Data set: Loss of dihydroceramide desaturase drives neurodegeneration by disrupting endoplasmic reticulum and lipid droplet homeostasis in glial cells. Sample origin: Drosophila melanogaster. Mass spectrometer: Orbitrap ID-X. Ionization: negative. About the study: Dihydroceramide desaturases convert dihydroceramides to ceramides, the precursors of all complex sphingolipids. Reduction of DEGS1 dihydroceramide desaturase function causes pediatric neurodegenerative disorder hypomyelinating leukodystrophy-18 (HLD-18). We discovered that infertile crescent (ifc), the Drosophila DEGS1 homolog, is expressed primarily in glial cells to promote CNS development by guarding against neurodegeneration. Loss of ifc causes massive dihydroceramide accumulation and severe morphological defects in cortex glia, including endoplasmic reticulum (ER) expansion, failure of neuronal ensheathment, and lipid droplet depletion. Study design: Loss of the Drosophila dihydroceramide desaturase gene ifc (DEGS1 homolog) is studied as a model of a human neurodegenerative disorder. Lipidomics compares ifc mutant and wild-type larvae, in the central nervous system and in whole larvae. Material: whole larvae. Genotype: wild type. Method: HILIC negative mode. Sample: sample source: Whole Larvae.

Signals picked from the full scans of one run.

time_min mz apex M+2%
0.14 116.929 3.0e5 -
0.15 94.981 1.2e6 -
0.20 94.981 1.1e6 -
0.23 94.981 1.1e6 -
0.45 94.981 9.7e5 -
0.47 94.981 9.5e5 -
0.51 94.981 9.5e5 -
0.54 94.981 9.7e5 -
0.68 94.981 9.3e5 -
0.75 202.079 5.7e5 -
0.75 93.010 3.1e5 -
0.75 178.051 2.1e5 -
0.77 448.242 7.8e5 -
0.77 435.234 5.0e5 -
0.77 461.250 4.7e5 -
0.77 449.249 3.5e5 -
0.77 94.981 1.4e6 -
0.77 745.504 4.4e5 -
0.77 719.487 3.2e5 10
0.77 743.488 2.8e5 -
0.77 717.473 2.5e5 -
0.78 307.195 1.3e6 4
0.78 293.179 1.2e6 3
0.78 298.943 1.1e6 3
0.78 339.199 5.6e5 -
0.78 325.184 5.5e5 -
0.78 311.169 4.0e5 -
0.79 265.148 1.5e6 4
0.79 225.186 1.0e6 -
0.79 279.164 5.7e5 5
0.80 719.490 2.1e5 -
0.83 293.176 1.1e6 -
0.83 786.529 4.8e5 17
0.83 831.507 4.1e5 -
0.83 805.490 3.3e5 45
0.83 204.642 3.0e5 -
0.83 833.521 6.7e5 17
0.83 202.071 5.4e5 -
0.83 831.504 5.2e5 -
0.83 857.521 3.3e5 -
0.83 758.500 2.8e5 -
0.83 784.515 2.2e5 -
0.84 859.536 4.5e5 -
0.84 807.506 2.3e5 -
0.85 255.233 2.7e7 1
0.85 281.249 1.3e7 1
0.85 283.264 7.5e6 1
0.85 279.233 6.5e6 2
0.85 277.217 7.0e5 -
0.85 202.084 6.8e5 -
0.85 223.171 4.6e5 -
0.85 269.249 2.9e5 -
0.85 294.179 2.4e5 -
0.85 239.129 2.3e5 -
0.85 236.106 2.1e5 -
0.85 410.291 2.1e5 -
0.85 227.202 6.6e7 1
0.85 225.186 5.5e7 1
0.85 253.218 2.1e7 2
0.85 362.244 7.9e6 2
0.85 213.186 6.8e6 1
0.85 342.228 3.1e6 -
0.85 157.123 1.6e6 -
0.85 241.217 8.9e5 -
0.85 382.259 6.9e5 -
0.85 202.086 6.2e5 -
0.85 202.058 4.6e5 -
0.85 239.202 3.8e5 -
0.85 202.065 2.8e5 -
0.85 211.170 2.7e5 -
0.85 251.202 2.7e5 -
0.85 368.243 2.2e5 -
0.86 199.171 1.6e7 1
0.86 356.244 2.0e6 -
0.86 170.611 1.8e6 -
0.86 197.155 1.1e6 -
0.86 190.627 7.6e5 -
0.86 339.205 3.4e5 -
0.86 173.488 3.3e5 -
0.86 786.531 3.1e5 -
0.86 202.055 2.5e5 -
0.86 183.619 2.2e5 -
0.86 191.634 2.1e5 -
0.87 176.611 1.4e7 -
0.87 340.212 6.4e6 1
0.87 177.619 1.8e6 -
0.87 169.603 8.6e5 -
0.87 202.068 5.0e5 -
0.87 202.090 2.6e5 -
0.87 146.046 2.0e5 -
0.87 354.228 3.0e7 -
0.87 173.489 3.7e5 -
0.87 185.155 2.1e5 -
0.88 171.139 7.8e5 -
0.89 202.072 8.9e5 -
0.89 709.466 2.7e5 -
0.90 157.123 5.4e6 -
0.90 314.197 4.9e6 -
0.90 177.112 2.9e6 -
0.90 156.595 1.4e6 -
0.90 328.213 1.1e6 -
0.90 207.175 9.2e5 -
0.90 353.220 8.4e5 -
0.90 200.057 6.1e5 -
0.90 163.603 5.9e5 -
0.90 163.077 2.9e5 -
0.90 209.191 2.7e5 -
0.90 128.035 2.7e5 -
0.90 129.056 1.2e6 -
0.90 143.108 6.6e5 -
0.92 326.197 6.6e5 -
0.92 597.305 1.0e6 5
0.92 595.290 1.0e6 -
0.92 156.595 8.0e5 -
0.92 522.285 5.3e5 6
0.92 162.595 2.5e5 -
0.93 569.274 5.1e5 -
0.93 593.275 5.0e5 -
0.95 129.056 7.9e5 -
0.95 187.098 7.6e5 -
0.97 115.076 3.8e5 -
0.97 115.040 2.4e5 -
0.99 712.494 2.6e5 -
1.00 714.509 4.3e5 -
1.00 686.478 3.8e5 -
1.00 567.427 2.4e5 -
1.00 688.492 2.3e5 10
1.01 91.022 2.0e5 -
1.02 94.981 1.2e6 -
1.03 205.160 1.5e6 -
1.03 283.264 1.3e7 1
1.03 417.322 2.0e6 3
1.03 389.291 3.8e5 -
1.03 400.307 3.0e5 -
1.04 255.233 5.6e6 1
1.04 121.029 1.0e6 -
1.05 239.060 7.0e5 -
1.05 223.029 6.5e5 10
1.05 190.055 3.2e5 5
1.07 128.035 2.0e5 -
1.08 121.030 5.7e6 1
1.10 121.030 4.5e6 -
1.11 790.525 3.9e5 -
1.11 818.556 2.3e5 -
1.11 149.010 2.3e5 -
1.11 144.045 1.5e6 1
1.11 188.035 1.2e6 -
1.11 165.041 7.7e5 5
1.11 99.009 2.8e5 -
1.13 151.040 1.0e6 -
1.14 94.981 1.1e6 -
1.16 151.040 6.0e6 1
1.17 121.030 1.2e6 -
1.17 94.981 1.1e6 -
1.17 478.294 5.5e5 4
1.17 476.279 2.3e5 -
1.18 151.040 6.4e6 1
1.18 103.040 2.2e5 5
1.19 94.981 1.0e6 -
1.19 144.012 7.9e5 4
1.19 100.023 5.3e5 4
1.20 87.009 1.4e6 -
1.20 452.278 8.9e5 2
1.20 450.263 7.9e5 -
1.20 144.045 3.3e5 -
1.20 191.083 2.9e5 -
1.20 227.140 2.9e5 -
1.21 122.025 9.5e5 -
1.21 424.247 2.4e5 -
1.23 87.009 7.6e6 1
1.23 227.202 4.5e5 -
1.23 89.024 3.0e7 1
1.23 218.103 7.1e6 1
1.23 194.082 8.3e5 -
1.23 132.012 4.7e5 5
1.23 277.123 3.1e5 5
1.23 88.040 2.6e5 -
1.24 89.024 3.2e7 1
1.24 87.009 3.5e6 1
1.24 90.028 1.1e6 -
1.26 89.024 2.5e7 1
1.26 186.046 6.8e5 24
1.26 187.042 2.7e6 1
1.26 128.035 5.4e5 -
1.28 89.024 1.2e7 -
1.29 89.024 9.3e6 -
1.30 75.009 2.1e5 -
1.34 94.981 7.8e5 -
1.34 89.024 3.7e6 -
1.35 75.009 3.6e5 -
1.38 89.024 2.7e6 -
1.40 87.009 4.9e5 -
1.40 75.009 3.7e5 -
1.41 89.024 2.7e6 -
1.44 94.981 8.4e5 -
1.46 89.024 2.3e6 -
1.47 87.009 5.7e5 -
1.49 75.009 2.9e5 -
1.50 94.981 8.6e5 4
1.52 94.981 9.9e5 3
